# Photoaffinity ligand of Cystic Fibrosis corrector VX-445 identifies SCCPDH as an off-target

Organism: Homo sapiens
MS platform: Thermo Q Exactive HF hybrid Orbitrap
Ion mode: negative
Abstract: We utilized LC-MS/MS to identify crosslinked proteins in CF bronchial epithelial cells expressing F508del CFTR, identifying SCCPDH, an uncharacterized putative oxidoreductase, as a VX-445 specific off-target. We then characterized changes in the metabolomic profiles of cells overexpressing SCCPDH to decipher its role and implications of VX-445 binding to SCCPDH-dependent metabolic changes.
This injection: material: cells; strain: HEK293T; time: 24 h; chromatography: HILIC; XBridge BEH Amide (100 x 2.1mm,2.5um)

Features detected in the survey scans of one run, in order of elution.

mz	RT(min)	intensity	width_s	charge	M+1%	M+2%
116.071	1.94	3.1e4	4	-	-	-
99.009	1.94	1.0e5	3	-	-	-
171.066	1.94	7.2e4	5	-	-	-
178.050	1.95	1.4e5	5	1	11	-
165.019	1.95	9.2e4	1	-	-	-
216.944	1.95	4.5e4	4	-	-	-
431.016	1.95	3.3e4	20	-	-	-
127.076	1.95	2.7e4	5	-	-	-
236.093	1.95	8.5e4	8	-	-	-
110.975	1.96	2.2e5	12	-	-	-
298.930	1.96	5.6e4	6	-	-	-
243.907	1.96	5.4e4	1	-	-	-
159.886	1.96	5.3e4	10	-	-	-
186.905	1.96	3.9e4	8	-	-	-
295.922	1.96	3.0e4	5	-	-	-
231.943	1.97	5.5e4	10	-	-	-
134.894	1.97	3.9e4	9	-	-	-
121.029	1.97	2.7e4	3	-	-	-
243.890	1.97	2.6e4	6	-	-	-
165.019	1.97	1.1e5	1	1	12	-
242.896	1.97	5.2e4	10	-	-	-
276.868	1.97	3.0e4	7	-	-	-
246.892	1.98	3.6e4	9	-	-	-
161.913	1.98	1.0e5	8	-	-	-
250.892	1.98	2.6e4	8	-	-	-
244.897	1.98	2.5e5	9	-	-	-
197.906	1.98	5.7e4	8	-	-	-
243.906	1.98	5.5e4	4	-	-	-
243.892	1.98	5.2e4	6	-	-	-
106.040	1.99	1.7e5	2	-	-	-
137.035	1.99	1.5e5	4	1	9	-
248.922	1.99	1.3e5	12	-	-	-
93.046	1.99	9.4e4	7	-	-	-
209.949	1.99	3.6e4	7	-	-	-
249.849	1.99	3.2e4	10	-	-	-
124.983	1.99	2.7e4	7	-	-	-
243.892	2.00	6.4e4	6	-	-	-
115.920	2.00	4.5e4	11	-	-	-
239.904	2.00	2.8e5	10	-	-	-
137.035	2.00	1.5e5	4	-	-	-
213.916	2.00	9.6e4	11	-	-	-
265.912	2.00	4.5e4	9	-	-	-
244.903	2.00	3.7e4	8	-	-	-
89.024	2.01	1.7e5	2	-	-	-
246.895	2.01	1.5e5	9	-	-	-
249.892	2.01	1.4e5	9	-	-	-
242.899	2.01	1.1e5	9	-	-	-
193.910	2.01	5.1e4	10	-	-	-
316.921	2.01	3.7e4	11	-	-	-
136.862	2.01	2.8e4	4	-	-	-
336.879	2.02	5.5e4	7	-	-	-
247.898	2.02	7.7e4	9	-	-	-
149.912	2.02	5.8e4	9	-	-	-
170.884	2.03	3.3e4	7	-	-	-
136.862	2.03	2.8e4	2	-	-	-
333.092	2.04	5.0e4	15	1	21	-
590.381	2.04	4.3e4	8	1	36	-
157.050	2.05	3.0e4	4	-	-	-
243.893	2.05	3.9e4	3	-	-	-
310.967	2.05	6.7e4	7	-	-	-
497.168	2.05	6.6e4	21	-	-	-
312.962	2.05	3.3e4	7	-	-	-
308.967	2.06	3.6e4	6	-	-	-
136.862	2.06	3.4e4	2	-	-	-
224.909	2.06	2.8e4	8	-	-	-
168.886	2.07	9.7e4	14	-	-	-
212.884	2.07	3.1e4	14	-	-	-
124.890	2.07	2.6e4	9	-	-	-
186.897	2.07	2.5e4	8	-	-	-
122.893	2.09	1.0e5	6	-	-	-
216.877	2.10	1.5e5	14	-	-	-
132.867	2.11	1.6e5	11	-	-	-
134.864	2.11	9.3e4	7	-	-	-
189.858	2.11	4.6e4	4	-	-	-
190.054	2.11	2.7e5	6	-	-	-
400.015	2.11	4.4e4	3	-	-	-
136.862	2.11	4.2e4	6	-	-	-
398.014	2.12	3.2e4	3	-	-	-
141.867	2.12	2.9e4	4	-	-	-
187.861	2.12	7.1e4	4	-	-	-
197.808	2.12	4.6e4	3	-	-	-
181.050	2.12	1.2e5	10	-	-	-
195.810	2.12	3.2e4	4	-	-	-
370.995	2.12	2.6e4	5	-	-	-
307.096	2.13	3.2e4	3	-	-	-
332.097	2.13	3.1e4	3	-	-	-
188.092	2.14	1.4e5	5	1	9	-
303.081	2.14	6.2e4	3	-	-	-
88.040	2.14	3.8e4	6	-	-	-
152.116	2.14	2.7e4	5	-	-	-
111.019	2.14	2.6e4	9	-	-	-
437.214	2.14	1.0e5	3	1	23	-
574.395	2.15	4.5e4	21	-	-	-
246.096	2.15	3.1e4	3	-	-	-
179.014	2.15	2.8e4	1	-	-	-
459.197	2.15	2.6e4	3	-	-	-
135.010	2.15	7.7e4	2	-	-	-
286.091	2.15	5.7e4	5	-	-	-
160.935	2.15	5.0e4	8	-	-	-
80.965	2.15	4.0e4	9	-	-	-
322.077	2.15	3.0e4	5	-	-	-
288.107	2.15	8.9e4	5	1	9	-
146.082	2.15	3.9e4	5	-	-	-
445.200	2.15	3.6e4	3	-	-	-
287.111	2.16	4.3e4	4	-	-	-
332.114	2.16	6.5e4	4	-	-	-
245.103	2.17	3.5e4	4	-	-	-
243.103	2.17	8.3e4	4	-	-	-
331.118	2.17	5.0e4	4	-	-	-
135.010	2.18	8.8e4	2	-	-	-
106.041	2.19	1.1e5	1	-	-	-
87.009	2.19	5.2e4	4	-	-	-
88.009	2.20	2.9e4	14	-	-	-
106.040	2.20	5.9e4	1	-	-	-
302.901	2.20	3.5e4	7	-	-	-
216.054	2.21	4.3e4	11	-	-	-
135.010	2.21	1.2e5	2	-	-	-
103.040	2.21	1.1e5	6	-	-	-
217.050	2.21	6.7e4	9	-	-	-
207.018	2.21	2.7e4	12	-	-	-
129.036	2.22	4.2e4	9	-	-	-
157.015	2.22	8.4e4	12	-	-	-
98.061	2.22	5.5e4	7	-	-	-
87.009	2.22	5.1e4	2	-	-	-
247.023	2.23	4.4e4	9	-	-	-
103.040	2.23	1.1e5	7	-	-	-
217.035	2.23	6.0e4	10	-	-	-
300.904	2.23	4.8e4	9	-	-	-
150.026	2.23	4.1e4	10	-	-	-
104.021	2.24	2.8e5	13	-	-	-
131.013	2.24	2.1e5	13	-	-	-
89.005	2.24	1.2e5	15	-	-	-
262.038	2.24	9.5e4	8	-	-	-
261.042	2.24	5.5e4	8	-	-	-
129.020	2.24	4.0e4	12	-	-	-
264.053	2.24	2.8e4	8	-	-	-
249.021	2.24	2.6e5	9	-	-	-
130.016	2.24	1.5e5	13	-	-	-
218.031	2.24	1.2e5	9	-	-	-
232.012	2.24	1.1e5	8	-	-	-
106.041	2.24	7.7e4	2	-	-	-
177.019	2.24	7.1e4	10	-	-	-
176.022	2.24	5.4e4	11	-	-	-
221.026	2.24	5.2e4	10	-	-	-
116.043	2.24	4.4e4	13	-	-	-
133.011	2.25	2.0e5	6	-	-	-
203.015	2.25	1.5e5	8	-	-	-
202.019	2.25	1.4e5	9	-	-	-
233.009	2.25	1.4e5	9	-	-	-
166.050	2.25	8.5e4	17	-	-	-
246.026	2.25	6.3e4	9	-	-	-
175.020	2.25	5.0e4	10	-	-	-
276.020	2.25	3.2e4	7	-	-	-
220.030	2.25	5.4e4	10	-	-	-
174.024	2.25	4.6e4	10	-	-	-
220.027	2.25	4.2e4	12	-	-	-
306.045	2.25	3.7e4	8	-	-	-
116.999	2.25	3.1e4	15	-	-	-
245.030	2.25	3.0e4	10	-	-	-
248.025	2.26	2.5e5	10	-	-	-
247.028	2.26	9.3e4	9	-	-	-
231.016	2.26	2.7e4	8	-	-	-
203.021	2.26	2.4e5	12	-	-	-
151.022	2.26	7.1e4	12	-	-	-
263.035	2.26	5.9e4	8	-	-	-
201.022	2.26	5.7e4	9	-	-	-
132.015	2.26	1.1e5	13	-	-	-
219.027	2.26	9.9e4	9	-	-	-
202.038	2.26	2.7e4	8	-	-	-
134.014	2.27	2.7e4	13	-	-	-
207.009	2.27	2.7e4	12	-	-	-
103.024	2.27	3.7e4	12	-	-	-
277.016	2.28	3.0e4	9	-	-	-
526.166	2.28	1.9e5	8	-	-	-
573.391	2.28	1.5e5	22	-	-	-
133.009	2.28	4.0e4	16	-	-	-
221.023	2.28	3.6e4	13	-	-	-
106.040	2.29	2.6e5	1	-	-	-
203.054	2.29	5.4e4	11	-	-	-
116.035	2.29	7.7e4	5	-	-	-
220.065	2.29	3.1e4	7	-	-	-
527.169	2.30	5.6e4	8	-	-	-
132.012	2.30	2.9e4	16	-	-	-
141.036	2.30	3.5e4	12	-	-	-
106.040	2.32	4.9e4	1	-	-	-
231.030	2.33	9.3e4	8	-	-	-
230.033	2.33	7.2e4	8	-	-	-
73.029	2.33	3.8e4	10	-	-	-
135.010	2.33	1.1e5	5	-	-	-
124.121	2.33	5.7e4	5	-	-	-
106.041	2.37	1.4e5	1	-	-	-
179.014	2.39	5.6e4	11	-	-	-
160.841	2.39	4.6e4	16	-	-	-
106.041	2.39	4.5e4	1	-	-	-
171.047	2.40	2.6e4	3	-	-	-
162.839	2.40	4.5e4	11	-	-	-
173.045	2.40	6.0e4	7	-	-	-
178.018	2.40	4.1e4	16	-	-	-
186.045	2.41	1.3e5	3	-	-	-
246.045	2.41	5.1e4	2	-	-	-
247.042	2.41	5.0e4	1	-	-	-
201.042	2.41	1.1e5	1	-	-	-
171.946	2.41	4.4e4	2	-	-	-
159.027	2.42	1.4e5	1	1	13	21
133.031	2.42	1.1e5	2	-	-	-
158.031	2.42	8.3e4	1	-	-	-
275.056	2.42	8.1e4	1	-	-	-
237.005	2.42	7.0e4	2	-	-	-
177.038	2.42	6.7e4	1	-	-	-
179.033	2.42	4.2e4	2	-	-	-
236.009	2.42	3.4e4	2	-	-	-
132.034	2.42	3.4e4	1	-	-	-
176.041	2.42	3.1e4	1	-	-	-
201.057	2.42	2.6e4	2	-	-	-
259.044	2.42	2.5e4	1	-	-	-
274.060	2.42	6.3e4	2	-	-	-
231.049	2.42	4.5e4	2	-	-	-
243.068	2.42	2.8e4	2	-	-	-
230.052	2.42	2.6e4	2	-	-	-
233.044	2.43	1.6e5	3	-	-	-
145.050	2.43	9.7e4	6	-	-	-
232.048	2.43	8.6e4	2	-	-	-
188.949	2.43	5.0e4	3	-	-	-
99.926	2.43	4.6e4	3	-	-	-
94.995	2.43	4.3e4	10	-	-	-
288.986	2.43	2.6e4	2	-	-	-
505.011	2.44	3.4e4	1	-	-	-
239.004	2.44	3.8e4	2	-	-	-
273.017	2.45	5.4e4	3	-	-	-
373.011	2.45	7.6e4	2	-	-	-
155.951	2.45	6.0e4	2	-	-	-
448.181	2.46	2.5e5	6	-	-	-
130.992	2.46	9.7e4	2	-	-	-
187.088	2.46	6.6e4	3	-	-	-
925.700	2.47	5.5e4	3	-	-	-
760.515	2.48	8.3e4	3	-	-	-
447.184	2.48	1.7e5	5	-	-	-
157.011	2.48	1.0e5	5	-	-	-
160.029	2.49	1.1e5	11	-	-	-
218.555	2.49	8.3e4	3	-	-	-
273.017	2.50	8.7e4	5	-	-	-
88.817	2.50	2.3e5	6	-	-	-
89.232	2.50	2.0e5	6	-	-	-
92.996	2.50	1.4e5	30	-	-	-
325.008	2.50	1.0e5	6	-	-	-
291.008	2.50	9.5e4	7	-	-	-
234.976	2.50	1.3e5	6	-	-	-
130.992	2.52	1.0e5	3	-	-	-
232.975	2.52	2.5e5	9	-	-	-
187.088	2.52	5.2e4	1	-	-	-
192.998	2.53	1.1e5	10	-	-	-
241.010	2.53	7.9e4	4	-	-	-
162.998	2.53	5.0e4	1	-	-	-
229.952	2.54	1.1e5	49	-	-	-
437.023	2.54	7.1e4	6	-	-	-
202.041	2.54	6.9e4	2	-	-	-
218.554	2.54	5.2e4	3	-	-	-
187.036	2.54	1.4e5	3	-	-	-
252.088	2.54	9.2e4	2	-	-	-
188.949	2.54	7.8e4	8	-	-	-
373.011	2.54	6.4e4	12	-	-	-
134.030	2.54	6.0e4	6	-	-	-
226.995	2.54	5.8e4	5	-	-	-
323.007	2.55	1.1e5	2	-	-	-
355.020	2.55	7.0e4	4	-	-	-
308.998	2.55	6.9e4	5	-	-	-
391.002	2.55	5.8e4	4	-	-	-
176.997	2.55	8.0e4	2	-	-	-
145.050	2.55	4.6e4	5	-	-	-
135.026	2.56	2.0e5	14	-	-	-
885.552	2.56	8.7e4	7	1	72	-
150.055	2.56	7.5e4	5	-	-	-
187.941	2.56	4.7e4	4	-	-	-
187.088	2.57	3.5e4	4	-	-	-
405.017	2.57	6.0e4	30	-	-	-
244.968	2.57	5.1e4	5	-	-	-
180.989	2.57	4.2e4	8	-	-	-
187.037	2.57	1.2e5	6	-	-	-
358.995	2.57	4.6e4	3	-	-	-
285.001	2.57	3.0e4	2	-	-	-
313.052	2.58	4.3e4	2	-	-	-
367.004	2.58	4.3e4	1	-	-	-
423.008	2.58	4.2e4	5	-	-	-
451.003	2.58	3.9e4	6	-	-	-
501.036	2.58	3.0e4	3	-	-	-
221.012	2.58	2.1e5	4	-	-	-
445.012	2.58	3.0e4	2	-	-	-
298.996	2.58	2.6e4	12	-	-	-
155.951	2.59	8.5e4	7	-	-	-
401.006	2.59	5.0e4	6	-	-	-
218.988	2.59	4.9e4	3	-	-	-
469.029	2.59	3.8e4	18	-	-	-
349.013	2.59	3.3e4	1	-	-	-
164.996	2.59	3.0e4	2	-	-	-
455.014	2.60	4.5e4	2	-	-	-
399.010	2.60	3.2e4	5	-	-	-
531.010	2.60	2.9e4	3	-	-	-
168.066	2.60	2.6e5	11	-	-	-
368.999	2.60	4.5e4	23	-	-	-
243.755	2.60	3.1e4	9	-	-	-
307.002	2.61	5.8e4	5	-	-	-
483.009	2.61	3.2e4	2	-	-	-
283.710	2.61	3.0e4	8	-	-	-
281.006	2.61	2.8e4	1	-	-	-
284.997	2.61	2.8e4	4	-	-	-
336.993	2.61	4.3e4	5	-	-	-
233.004	2.61	3.9e4	16	-	-	-
348.993	2.61	2.6e4	7	-	-	-
433.012	2.61	4.9e4	12	-	-	-
276.992	2.61	4.6e4	8	-	-	-
271.001	2.61	3.9e4	2	-	-	-
569.024	2.61	2.9e4	2	-	-	-
94.995	2.62	5.4e4	14	-	-	-
499.021	2.62	3.0e4	6	-	-	-
189.048	2.62	2.9e4	2	-	-	-
232.975	2.62	1.6e5	21	-	-	-
241.973	2.62	2.8e4	4	-	-	-
551.033	2.62	2.7e4	8	-	-	-
440.999	2.62	2.6e4	2	-	-	-
887.567	2.63	5.6e4	8	1	54	-
294.688	2.63	5.6e4	9	-	-	-
339.009	2.63	4.9e4	2	-	-	-
418.997	2.63	4.0e4	2	-	-	-
473.005	2.63	3.7e4	4	-	-	-
217.012	2.63	3.5e4	4	-	-	-
247.000	2.63	3.3e4	29	-	-	-
236.971	2.63	3.3e4	9	-	-	-
204.989	2.63	3.0e4	2	-	-	-
421.012	2.63	3.7e4	2	-	-	-
254.990	2.63	3.4e4	2	-	-	-
288.986	2.63	3.4e4	3	-	-	-
525.019	2.63	2.9e4	9	-	-	-
196.072	2.64	7.3e4	5	-	-	-
80.917	2.65	2.6e5	11	-	-	-
329.658	2.65	8.6e4	5	-	-	-
331.655	2.65	8.6e4	6	-	-	-
304.987	2.65	4.2e4	3	-	-	-
389.006	2.65	3.7e4	8	-	-	-
381.019	2.65	2.8e4	15	-	-	-
239.760	2.65	2.7e4	9	-	-	-
299.016	2.65	2.7e4	1	-	-	-
419.033	2.65	2.6e4	3	-	-	-
403.001	2.65	2.5e4	8	-	-	-
250.739	2.65	9.1e4	11	-	-	-
296.686	2.65	6.7e4	4	-	-	-
287.705	2.65	6.1e4	8	-	-	-
333.653	2.65	3.8e4	7	-	-	-
189.040	2.65	3.3e4	4	-	-	-
537.018	2.65	2.8e4	11	-	-	-
78.919	2.65	1.9e5	12	-	-	-
187.048	2.65	1.3e5	1	-	-	-
285.708	2.65	7.3e4	8	-	-	-
375.605	2.65	4.7e4	6	-	-	-
377.603	2.65	3.8e4	4	-	-	-
505.011	2.65	3.1e4	6	-	-	-
429.000	2.65	3.1e4	1	-	-	-
529.031	2.65	2.8e4	5	-	-	-
485.025	2.65	2.7e4	17	-	-	-
161.045	2.66	2.6e5	2	1	10	-
519.027	2.66	3.7e4	1	-	-	-
332.998	2.66	2.6e4	8	-	-	-
224.995	2.66	2.5e4	2	-	-	-
116.995	2.66	3.5e4	18	-	-	-
579.028	2.66	2.8e4	10	-	-	-
91.029	2.67	2.8e5	9	-	-	-
257.005	2.67	3.0e4	6	-	-	-
233.808	2.67	2.5e4	2	-	-	-
495.029	2.67	2.6e4	2	-	-	-
417.000	2.68	2.7e4	8	-	-	-
85.030	2.68	1.3e5	5	-	-	-
111.008	2.68	1.1e5	4	-	-	-
403.021	2.68	2.8e4	12	-	-	-
106.041	2.68	2.4e5	2	-	-	-
226.761	2.68	4.6e4	11	-	-	-
250.995	2.68	3.9e4	37	-	-	-
315.007	2.68	3.1e4	4	-	-	-
190.932	2.68	2.7e4	5	-	-	-
292.691	2.68	2.7e4	2	-	-	-
241.758	2.69	4.7e4	8	-	-	-
303.007	2.69	3.6e4	8	-	-	-
501.036	2.69	2.7e4	6	-	-	-
187.048	2.70	1.0e5	4	-	-	-
861.552	2.70	7.1e4	10	-	-	-
515.015	2.70	3.2e4	19	-	-	-
331.002	2.70	2.8e4	8	-	-	-
467.014	2.70	2.5e4	5	-	-	-
305.003	2.70	2.9e4	5	-	-	-
224.763	2.71	1.4e5	12	-	-	-
99.926	2.71	7.2e4	31	-	-	-
429.000	2.72	2.6e4	2	-	-	-
833.521	2.72	2.6e4	9	-	-	-
220.767	2.72	7.3e4	11	-	-	-
252.737	2.72	6.8e4	9	-	-	-
248.741	2.72	4.8e4	8	-	-	-
862.555	2.73	3.3e4	9	-	-	-
331.022	2.73	3.1e4	3	-	-	-
463.023	2.73	2.6e4	11	-	-	-
222.765	2.73	1.8e5	12	-	-	-
128.996	2.73	2.9e4	2	-	-	-
208.984	2.73	2.8e4	4	-	-	-
